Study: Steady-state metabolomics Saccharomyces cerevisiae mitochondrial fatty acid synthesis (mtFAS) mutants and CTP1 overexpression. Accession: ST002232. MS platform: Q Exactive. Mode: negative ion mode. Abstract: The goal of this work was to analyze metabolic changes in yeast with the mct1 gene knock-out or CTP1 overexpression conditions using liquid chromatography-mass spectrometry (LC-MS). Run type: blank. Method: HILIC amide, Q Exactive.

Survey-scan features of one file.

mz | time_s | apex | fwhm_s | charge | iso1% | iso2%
93.010 | 515 | 2.1e6 | 5 | 1 | 4 | -
120.021 | 515 | 1.1e6 | 2 | - | - | -
108.021 | 515 | 1.1e6 | 2 | - | - | -
101.000 | 515 | 9.9e5 | 2 | - | - | -
124.015 | 515 | 9.9e5 | 1 | - | - | -
122.036 | 515 | 3.8e6 | 2 | - | - | -
107.025 | 515 | 2.8e6 | 2 | - | - | -
82.030 | 515 | 2.2e6 | 1 | - | - | -
161.047 | 515 | 1.4e6 | 2 | - | - | -
89.015 | 515 | 1.3e6 | 2 | - | - | -
135.057 | 515 | 1.2e6 | 2 | - | - | -
138.068 | 515 | 1.0e6 | 2 | - | - | -
96.057 | 515 | 9.1e5 | 2 | - | - | -
210.079 | 515 | 8.4e5 | 2 | - | - | -
83.025 | 518 | 4.0e6 | 1 | - | - | -
82.041 | 518 | 7.8e5 | 2 | - | - | -
144.057 | 520 | 1.7e6 | 1 | 1 | 10 | 13
90.010 | 520 | 1.6e6 | 2 | - | - | -
89.015 | 520 | 1.1e6 | 1 | - | - | -
156.057 | 520 | 9.5e5 | 1 | - | - | -
187.063 | 520 | 9.4e5 | 1 | - | - | -
183.068 | 520 | 8.7e5 | 1 | - | - | -
101.000 | 520 | 8.7e5 | 2 | - | - | -
120.057 | 520 | 3.4e6 | 1 | 1 | 7 | -
145.052 | 520 | 3.3e6 | 1 | 1 | 7 | 10
105.046 | 520 | 3.0e6 | 1 | 1 | 8 | -
124.052 | 520 | 3.0e6 | 1 | - | - | -
118.041 | 520 | 2.8e6 | 1 | 1 | 6 | -
107.037 | 520 | 2.8e6 | 1 | - | - | -
171.068 | 520 | 2.7e6 | 1 | 1 | 11 | -
122.036 | 520 | 2.5e6 | 1 | - | - | -
157.052 | 520 | 2.3e6 | 1 | 1 | 11 | -
136.052 | 520 | 2.3e6 | 1 | - | - | -
131.037 | 520 | 2.2e6 | 1 | - | - | -
92.026 | 520 | 2.1e6 | 1 | - | - | -
159.068 | 520 | 1.9e6 | 1 | 1 | 10 | -
150.067 | 520 | 1.9e6 | 1 | - | - | -
123.057 | 520 | 1.8e6 | 1 | - | - | -
133.052 | 520 | 1.8e6 | 1 | - | - | -
82.030 | 520 | 1.7e6 | 1 | - | - | -
163.063 | 520 | 1.7e6 | 1 | - | - | -
121.041 | 520 | 1.7e6 | 1 | - | - | -
121.052 | 520 | 1.6e6 | 1 | - | - | -
116.026 | 520 | 1.5e6 | 1 | - | - | -
175.063 | 520 | 1.4e6 | 1 | - | - | -
147.068 | 520 | 1.3e6 | 1 | - | - | -
160.052 | 520 | 1.3e6 | 1 | - | - | -
146.073 | 520 | 1.2e6 | 1 | - | - | -
162.068 | 520 | 1.2e6 | 1 | 1 | 10 | -
81.046 | 520 | 1.1e6 | 1 | - | - | -
186.079 | 520 | 1.0e6 | 1 | - | - | -
82.041 | 520 | 1.0e6 | 1 | - | - | -
173.083 | 520 | 9.5e5 | 1 | - | - | -
189.078 | 520 | 9.3e5 | 1 | 1 | 11 | -
96.057 | 520 | 9.0e5 | 1 | - | - | -
108.057 | 520 | 9.0e5 | 1 | - | - | -
173.047 | 520 | 8.8e5 | 3 | - | - | -
97.041 | 520 | 8.7e5 | 1 | - | - | -
198.079 | 520 | 8.6e5 | 1 | - | - | -
138.068 | 520 | 8.4e5 | 1 | - | - | -
142.041 | 520 | 8.0e5 | 1 | - | - | -
172.063 | 520 | 7.8e5 | 1 | - | - | -
116.929 | 521 | 2.3e6 | 1 | - | - | -
98.025 | 522 | 3.6e6 | 1 | - | - | -
134.036 | 522 | 3.5e6 | 2 | - | - | -
148.052 | 522 | 3.4e6 | 1 | 1 | 7 | -
124.052 | 522 | 3.1e6 | 1 | 1 | 5 | -
122.036 | 522 | 3.0e6 | 1 | 1 | 7 | -
92.026 | 522 | 2.2e6 | 1 | - | - | -
107.025 | 522 | 2.2e6 | 1 | - | - | -
121.041 | 522 | 2.2e6 | 1 | - | - | -
95.025 | 522 | 2.0e6 | 1 | - | - | -
111.020 | 522 | 1.6e6 | 1 | - | - | -
146.036 | 522 | 1.6e6 | 2 | - | - | -
137.036 | 522 | 1.5e6 | 1 | - | - | -
119.025 | 522 | 1.5e6 | 2 | - | - | -
125.036 | 522 | 1.5e6 | 1 | - | - | -
110.036 | 522 | 1.4e6 | 1 | - | - | -
99.020 | 522 | 1.4e6 | 1 | - | - | -
133.041 | 522 | 1.4e6 | 2 | - | - | -
96.009 | 522 | 1.3e6 | 2 | - | - | -
123.020 | 522 | 1.2e6 | 1 | - | - | -
82.041 | 522 | 1.2e6 | 1 | - | - | -
164.047 | 522 | 1.2e6 | 2 | - | - | -
120.021 | 522 | 1.2e6 | 2 | - | - | -
97.041 | 522 | 1.2e6 | 1 | - | - | -
108.021 | 522 | 1.1e6 | 1 | - | - | -
81.046 | 522 | 1.0e6 | 1 | - | - | -
161.047 | 522 | 1.0e6 | 2 | - | - | -
149.047 | 522 | 9.8e5 | 1 | - | - | -
150.031 | 522 | 9.5e5 | 2 | - | - | -
108.057 | 522 | 9.2e5 | 1 | - | - | -
139.052 | 522 | 9.1e5 | 1 | - | - | -
152.047 | 522 | 9.0e5 | 1 | - | - | -
96.057 | 522 | 8.7e5 | 1 | - | - | -
135.020 | 522 | 8.5e5 | 2 | - | - | -
114.020 | 522 | 8.5e5 | 2 | - | - | -
117.020 | 522 | 8.0e5 | 1 | - | - | -
109.041 | 523 | 3.8e6 | 1 | - | - | -
83.025 | 523 | 2.6e6 | 1 | - | - | -
85.004 | 523 | 2.6e6 | 10 | 1 | 3 | -
107.037 | 523 | 1.4e6 | 1 | - | - | -
124.052 | 523 | 1.3e6 | 1 | - | - | -
107.025 | 523 | 1.1e6 | 1 | - | - | -
91.030 | 523 | 2.8e6 | 1 | - | - | -
105.046 | 523 | 1.3e6 | 1 | - | - | -
92.026 | 523 | 1.1e6 | 1 | - | - | -
194.906 | 524 | 1.1e6 | 5 | - | - | -
83.025 | 525 | 3.1e6 | 1 | - | - | -
124.052 | 525 | 1.5e6 | 1 | - | - | -
107.025 | 525 | 1.2e6 | 1 | - | - | -
82.030 | 525 | 8.9e5 | 1 | - | - | -
125.036 | 525 | 7.7e5 | 1 | - | - | -
110.036 | 525 | 7.7e5 | 1 | - | - | -
146.966 | 525 | 1.6e6 | 8 | - | - | -
83.025 | 530 | 2.3e6 | 4 | - | - | -
101.000 | 530 | 9.7e5 | 2 | - | - | -
132.057 | 530 | 3.9e6 | 3 | 1 | 8 | 2
157.052 | 530 | 2.4e6 | 3 | 1 | 10 | 5
131.037 | 530 | 2.3e6 | 3 | - | - | -
105.046 | 530 | 2.0e6 | 4 | - | - | -
90.010 | 530 | 1.9e6 | 2 | - | - | -
159.068 | 530 | 1.8e6 | 3 | - | - | -
118.041 | 530 | 1.8e6 | 4 | - | - | -
144.057 | 530 | 1.6e6 | 3 | - | - | -
116.026 | 530 | 1.5e6 | 3 | 1 | 7 | -
121.052 | 530 | 1.4e6 | 4 | 1 | 8 | -
156.057 | 530 | 1.3e6 | 3 | - | - | -
89.015 | 530 | 1.3e6 | 3 | - | - | -
183.068 | 530 | 1.1e6 | 3 | 1 | 9 | -
198.079 | 530 | 1.0e6 | 3 | 1 | 12 | -
146.073 | 530 | 1.0e6 | 3 | - | - | -
187.063 | 530 | 1.0e6 | 4 | - | - | -
189.078 | 530 | 9.4e5 | 4 | 1 | 9 | -
173.083 | 530 | 9.3e5 | 3 | - | - | -
142.041 | 530 | 9.2e5 | 3 | - | - | -
115.030 | 530 | 8.7e5 | 3 | - | - | -
172.063 | 530 | 8.3e5 | 3 | - | - | -
185.083 | 530 | 8.2e5 | 3 | - | - | -
120.057 | 531 | 3.4e6 | 3 | 1 | 7 | -
171.068 | 531 | 2.8e6 | 3 | - | - | -
160.052 | 531 | 1.2e6 | 4 | - | - | -
133.041 | 531 | 1.2e6 | 4 | - | - | -
119.025 | 531 | 1.2e6 | 5 | - | - | -
147.068 | 531 | 1.1e6 | 3 | - | - | -
186.079 | 531 | 9.4e5 | 3 | - | - | -
173.047 | 531 | 9.3e5 | 4 | - | - | -
164.047 | 531 | 7.8e5 | 5 | - | - | -
91.030 | 531 | 3.8e6 | 3 | 1 | 5 | -
83.025 | 531 | 3.4e6 | 1 | - | - | -
134.036 | 531 | 2.3e6 | 5 | - | - | -
148.052 | 531 | 2.2e6 | 4 | 1 | 9 | -
145.052 | 531 | 2.1e6 | 3 | - | - | -
122.036 | 531 | 1.7e6 | 4 | - | - | -
107.037 | 531 | 1.6e6 | 4 | - | - | -
163.063 | 531 | 1.3e6 | 4 | - | - | -
92.026 | 531 | 1.3e6 | 3 | - | - | -
107.025 | 531 | 1.2e6 | 3 | - | - | -
133.052 | 531 | 1.2e6 | 4 | - | - | -
121.041 | 531 | 1.2e6 | 4 | - | - | -
175.063 | 531 | 1.1e6 | 4 | - | - | -
150.068 | 531 | 1.1e6 | 4 | - | - | -
146.036 | 531 | 1.1e6 | 4 | - | - | -
162.068 | 531 | 1.1e6 | 4 | - | - | -
124.052 | 531 | 1.9e6 | 3 | - | - | -
136.052 | 531 | 1.7e6 | 4 | - | - | -
82.030 | 531 | 1.2e6 | 3 | - | - | -
125.036 | 531 | 9.1e5 | 4 | - | - | -
110.036 | 531 | 8.8e5 | 3 | - | - | -
109.041 | 534 | 3.1e6 | 3 | 1 | 5 | -
83.025 | 534 | 2.1e6 | 3 | 1 | 3 | -
124.052 | 534 | 1.2e6 | 3 | - | - | -
85.005 | 534 | 1.9e6 | 1 | - | - | -
120.057 | 535 | 1.8e6 | 2 | - | - | -
171.068 | 535 | 1.2e6 | 2 | - | - | -
131.037 | 535 | 1.2e6 | 2 | - | - | -
133.041 | 535 | 7.8e5 | 2 | - | - | -
132.057 | 538 | 2.6e6 | 1 | - | - | -
130.041 | 538 | 2.6e6 | 1 | 1 | 9 | 3
157.052 | 538 | 1.5e6 | 1 | - | - | -
90.010 | 538 | 1.5e6 | 1 | - | - | -
171.068 | 538 | 1.5e6 | 1 | - | - | -
105.046 | 538 | 1.5e6 | 1 | 1 | 7 | 51
145.052 | 538 | 1.4e6 | 1 | - | - | -
118.041 | 538 | 1.3e6 | 1 | - | - | -
116.026 | 538 | 1.1e6 | 1 | - | - | -
144.057 | 538 | 1.0e6 | 1 | - | - | -
159.068 | 538 | 1.0e6 | 1 | - | - | -
121.052 | 538 | 9.8e5 | 1 | - | - | -
175.063 | 538 | 8.8e5 | 1 | - | - | -
89.015 | 538 | 8.2e5 | 1 | - | - | -
133.052 | 538 | 8.2e5 | 1 | - | - | -
146.036 | 538 | 8.1e5 | 1 | - | - | -
131.037 | 542 | 9.0e5 | 3 | - | - | -
82.030 | 543 | 8.5e5 | 1 | - | - | -
194.906 | 543 | 1.3e6 | 6 | - | - | -
171.068 | 544 | 2.4e6 | 2 | 1 | 11 | -
156.057 | 544 | 9.5e5 | 1 | - | - | -
198.079 | 544 | 9.3e5 | 2 | - | - | -
183.068 | 544 | 9.0e5 | 1 | - | - | -
186.079 | 544 | 8.1e5 | 2 | - | - | -
130.041 | 545 | 3.7e6 | 1 | 1 | 7 | -
120.057 | 545 | 2.5e6 | 1 | - | - | -
90.010 | 545 | 1.7e6 | 1 | - | - | -
89.015 | 545 | 1.1e6 | 1 | - | - | -
146.073 | 545 | 8.3e5 | 1 | - | - | -
82.030 | 545 | 8.7e5 | 2 | - | - | -
91.030 | 546 | 3.8e6 | 1 | 1 | 6 | -
132.057 | 546 | 3.7e6 | 1 | 1 | 7 | -
130.041 | 546 | 3.4e6 | 1 | 1 | 7 | -
83.025 | 546 | 3.3e6 | 2 | - | - | -
145.052 | 546 | 2.1e6 | 1 | 1 | 8 | 12
148.052 | 546 | 2.1e6 | 2 | 1 | 8 | -
93.010 | 546 | 2.0e6 | 7 | - | - | -
157.052 | 546 | 2.0e6 | 1 | - | - | -
105.046 | 546 | 1.9e6 | 1 | - | - | -
118.041 | 546 | 1.9e6 | 1 | - | - | -
122.036 | 546 | 1.8e6 | 2 | - | - | -
107.037 | 546 | 1.8e6 | 2 | - | - | -
131.037 | 546 | 1.8e6 | 1 | - | - | -
124.052 | 546 | 1.5e6 | 2 | - | - | -
136.052 | 546 | 1.5e6 | 2 | 1 | 7 | -
116.026 | 546 | 1.4e6 | 1 | - | - | -
159.068 | 546 | 1.4e6 | 1 | - | - | -
92.026 | 546 | 1.3e6 | 1 | - | - | -
121.052 | 546 | 1.2e6 | 1 | - | - | -
144.057 | 546 | 1.2e6 | 1 | - | - | -
123.057 | 546 | 1.2e6 | 1 | - | - | -
107.025 | 546 | 1.2e6 | 3 | - | - | -
121.041 | 546 | 1.1e6 | 2 | - | - | -
150.067 | 546 | 1.1e6 | 1 | - | - | -
82.030 | 546 | 1.0e6 | 1 | - | - | -
89.015 | 546 | 1.0e6 | 1 | - | - | -
147.068 | 546 | 8.7e5 | 1 | - | - | -
110.036 | 546 | 8.7e5 | 2 | - | - | -
136.892 | 547 | 1.7e6 | 3 | - | - | -
85.004 | 548 | 2.8e6 | 3 | - | - | -
82.030 | 548 | 9.5e5 | 1 | - | - | -
110.036 | 548 | 8.3e5 | 1 | - | - | -
109.041 | 549 | 3.9e6 | 1 | 1 | 5 | -
83.025 | 549 | 2.8e6 | 1 | - | - | -
85.005 | 549 | 2.6e6 | 1 | - | - | -
82.030 | 550 | 8.2e5 | 1 | - | - | -
132.057 | 553 | 3.2e6 | 2 | 1 | 8 | 3
130.041 | 553 | 3.1e6 | 1 | 1 | 8 | -
91.030 | 553 | 2.8e6 | 2 | - | - | -
120.057 | 553 | 2.5e6 | 1 | 1 | 6 | -
171.068 | 553 | 2.2e6 | 2 | 1 | 11 | -
157.052 | 553 | 1.8e6 | 1 | 1 | 9 | 6
131.037 | 553 | 1.6e6 | 1 | - | - | -
145.052 | 553 | 1.6e6 | 2 | 1 | 7 | 17
90.010 | 553 | 1.6e6 | 1 | - | - | -
105.046 | 553 | 1.5e6 | 2 | - | - | -
118.041 | 553 | 1.5e6 | 2 | - | - | -
159.068 | 553 | 1.3e6 | 2 | 1 | 11 | -
144.057 | 553 | 1.3e6 | 2 | 1 | 9 | 9
116.026 | 553 | 1.1e6 | 1 | 1 | 6 | -
121.052 | 553 | 1.1e6 | 2 | - | - | -
133.052 | 553 | 9.8e5 | 2 | - | - | -
175.063 | 553 | 9.5e5 | 2 | 1 | 9 | -
150.068 | 553 | 9.3e5 | 2 | - | - | -
160.052 | 553 | 9.2e5 | 2 | - | - | -
89.015 | 553 | 9.2e5 | 1 | - | - | -
119.025 | 553 | 9.1e5 | 2 | 1 | 10 | -
146.073 | 553 | 9.0e5 | 2 | - | - | -
147.068 | 553 | 8.7e5 | 2 | - | - | -
156.057 | 553 | 8.3e5 | 2 | - | - | -
187.063 | 553 | 8.2e5 | 2 | - | - | -
133.041 | 553 | 8.1e5 | 2 | - | - | -
198.079 | 553 | 8.1e5 | 1 | - | - | -
189.078 | 553 | 8.0e5 | 2 | - | - | -
146.036 | 553 | 7.9e5 | 2 | - | - | -
83.025 | 554 | 2.7e6 | 2 | - | - | -
82.030 | 554 | 8.3e5 | 1 | - | - | -
85.004 | 557 | 2.8e6 | 6 | - | - | -
82.030 | 557 | 8.3e5 | 1 | - | - | -
82.030 | 558 | 9.4e5 | 1 | - | - | -
101.000 | 561 | 7.8e5 | 2 | - | - | -
82.030 | 563 | 1.3e6 | 1 | - | - | -
110.036 | 563 | 9.5e5 | 1 | - | - | -
120.021 | 563 | 8.3e5 | 2 | - | - | -
130.041 | 563 | 3.7e6 | 2 | - | - | -
83.025 | 563 | 3.6e6 | 2 | 1 | 4 | -
134.036 | 563 | 2.4e6 | 2 | - | - | -
145.052 | 563 | 2.4e6 | 2 | 1 | 9 | -
105.046 | 563 | 2.3e6 | 2 | 1 | 7 | 71
171.068 | 563 | 2.2e6 | 2 | - | - | -
148.052 | 563 | 2.2e6 | 2 | - | - | -
118.041 | 563 | 2.1e6 | 2 | 1 | 7 | -
124.052 | 563 | 2.0e6 | 2 | - | - | -
157.052 | 563 | 2.0e6 | 2 | 1 | 9 | -
107.037 | 563 | 2.0e6 | 2 | - | - | -
136.892 | 563 | 1.8e6 | 1 | - | - | -
131.037 | 563 | 1.7e6 | 2 | - | - | -
159.068 | 563 | 1.7e6 | 2 | - | - | -
92.026 | 563 | 1.6e6 | 2 | - | - | -
144.057 | 563 | 1.5e6 | 2 | 1 | 7 | 13
136.052 | 563 | 1.5e6 | 2 | - | - | -
95.025 | 563 | 1.4e6 | 2 | - | - | -
123.057 | 563 | 1.4e6 | 2 | - | - | -
107.025 | 563 | 1.4e6 | 2 | - | - | -
150.067 | 563 | 1.4e6 | 2 | 1 | 9 | -
116.026 | 563 | 1.3e6 | 2 | - | - | -
163.063 | 563 | 1.3e6 | 2 | - | - | -
121.041 | 563 | 1.3e6 | 2 | - | - | -
121.052 | 563 | 1.2e6 | 2 | - | - | -
133.052 | 563 | 1.2e6 | 2 | - | - | -
147.068 | 563 | 9.7e5 | 2 | - | - | -
146.073 | 563 | 9.5e5 | 2 | - | - | -
89.015 | 563 | 9.5e5 | 2 | - | - | -
162.067 | 563 | 9.4e5 | 2 | 1 | 10 | -
120.057 | 564 | 2.5e6 | 2 | - | - | -
82.030 | 564 | 1.2e6 | 1 | - | - | -
91.030 | 565 | 3.8e6 | 2 | - | - | -
132.057 | 565 | 3.4e6 | 2 | 1 | 9 | -
83.025 | 565 | 3.1e6 | 2 | 1 | 4 | -
148.052 | 565 | 1.9e6 | 2 | 1 | 10 | -
122.036 | 565 | 1.6e6 | 2 | - | - | -
124.052 | 565 | 1.6e6 | 2 | 1 | 5 | -
171.068 | 565 | 1.6e6 | 2 | - | - | -
107.037 | 565 | 1.5e6 | 2 | 1 | 4 | -
118.041 | 565 | 1.5e6 | 2 | - | - | -
136.052 | 565 | 1.4e6 | 2 | 1 | 5 | -
92.026 | 565 | 1.2e6 | 2 | - | - | -
163.063 | 565 | 1.2e6 | 2 | - | - | -
150.067 | 565 | 1.2e6 | 2 | - | - | -
107.045 | 565 | 1.1e6 | 2 | - | - | -
121.052 | 565 | 1.1e6 | 2 | - | - | -
144.057 | 565 | 1.1e6 | 2 | 1 | 9 | 15
82.030 | 565 | 9.6e5 | 1 | - | - | -
111.020 | 565 | 8.1e5 | 2 | - | - | -
110.036 | 565 | 7.9e5 | 2 | - | - | -
82.030 | 566 | 7.7e5 | 2 | - | - | -
194.906 | 567 | 1.3e6 | 4 | - | - | -
101.000 | 567 | 8.6e5 | 2 | - | - | -
146.966 | 568 | 1.9e6 | 8 | - | - | -
82.030 | 569 | 8.1e5 | 1 | - | - | -
91.030 | 570 | 4.0e6 | 1 | 1 | 5 | -
83.025 | 570 | 3.3e6 | 1 | - | - | -
134.036 | 570 | 2.6e6 | 3 | - | - | -
148.052 | 570 | 2.1e6 | 3 | 1 | 8 | -
124.052 | 570 | 1.8e6 | 1 | 1 | 7 | -
122.036 | 570 | 1.7e6 | 3 | 1 | 6 | -
107.037 | 570 | 1.7e6 | 3 | 1 | 6 | -
136.052 | 570 | 1.4e6 | 3 | - | - | -
92.026 | 570 | 1.4e6 | 3 | - | - | -
163.063 | 570 | 1.3e6 | 3 | - | - | -
107.025 | 570 | 1.3e6 | 3 | - | - | -
133.052 | 570 | 1.2e6 | 3 | - | - | -
121.041 | 570 | 1.2e6 | 3 | - | - | -
150.067 | 570 | 1.1e6 | 1 | - | - | -
123.057 | 570 | 1.1e6 | 4 | 1 | 6 | 10
82.030 | 570 | 1.1e6 | 1 | - | - | -
146.036 | 570 | 9.5e5 | 3 | - | - | -
162.068 | 570 | 9.5e5 | 3 | 1 | 8 | -
137.036 | 570 | 8.4e5 | 4 | - | - | -
110.036 | 570 | 8.3e5 | 1 | - | - | -
111.020 | 570 | 8.2e5 | 4 | - | - | -
171.068 | 572 | 2.9e6 | 2 | 1 | 8 | -
145.052 | 572 | 2.5e6 | 2 | - | - | -
157.052 | 572 | 2.4e6 | 3 | 1 | 9 | -
131.037 | 572 | 2.3e6 | 2 | - | - | -
105.046 | 572 | 2.1e6 | 2 | - | - | -
118.041 | 572 | 2.0e6 | 2 | - | - | -
144.057 | 572 | 1.8e6 | 2 | 1 | 8 | -
93.010 | 572 | 1.8e6 | 4 | 1 | 6 | -
121.052 | 572 | 1.6e6 | 3 | - | - | -
159.068 | 572 | 1.6e6 | 2 | 1 | 10 | -
116.026 | 572 | 1.6e6 | 3 | - | - | -
146.073 | 572 | 1.2e6 | 2 | - | - | -
175.063 | 572 | 1.2e6 | 3 | - | - | -
119.025 | 572 | 1.1e6 | 3 | - | - | -
142.041 | 572 | 8.4e5 | 2 | - | - | -
186.079 | 572 | 8.3e5 | 3 | - | - | -
120.057 | 572 | 3.1e6 | 3 | 1 | 7 | -
90.010 | 572 | 1.8e6 | 3 | - | - | -
89.015 | 572 | 1.3e6 | 2 | - | - | -
133.041 | 572 | 1.2e6 | 3 | - | - | -
156.057 | 572 | 1.1e6 | 1 | - | - | -
160.052 | 572 | 1.0e6 | 3 | - | - | -
147.068 | 572 | 1.0e6 | 3 | - | - | -
183.068 | 572 | 1.0e6 | 2 | - | - | -
187.063 | 572 | 1.0e6 | 3 | 1 | 11 | -
189.078 | 572 | 9.9e5 | 3 | 1 | 8 | -
198.079 | 572 | 9.5e5 | 2 | 1 | 13 | -
173.047 | 572 | 9.1e5 | 3 | - | - | -
101.000 | 572 | 8.7e5 | 2 | - | - | -
173.083 | 572 | 8.2e5 | 3 | - | - | -
185.083 | 572 | 8.2e5 | 2 | - | - | -
136.892 | 574 | 1.4e6 | 4 | - | - | -
194.906 | 574 | 1.0e6 | 3 | - | - | -
82.030 | 577 | 7.9e5 | 1 | - | - | -
83.025 | 578 | 3.4e6 | 2 | 1 | 3 | -
91.030 | 578 | 3.3e6 | 2 | 1 | 6 | -
132.057 | 578 | 2.8e6 | 2 | 1 | 6 | -
134.036 | 578 | 2.0e6 | 3 | - | - | -
98.025 | 578 | 1.9e6 | 2 | - | - | -
122.036 | 578 | 1.7e6 | 2 | 1 | 5 | -
148.052 | 578 | 1.7e6 | 3 | 1 | 10 | -
107.037 | 578 | 1.6e6 | 2 | - | - | -
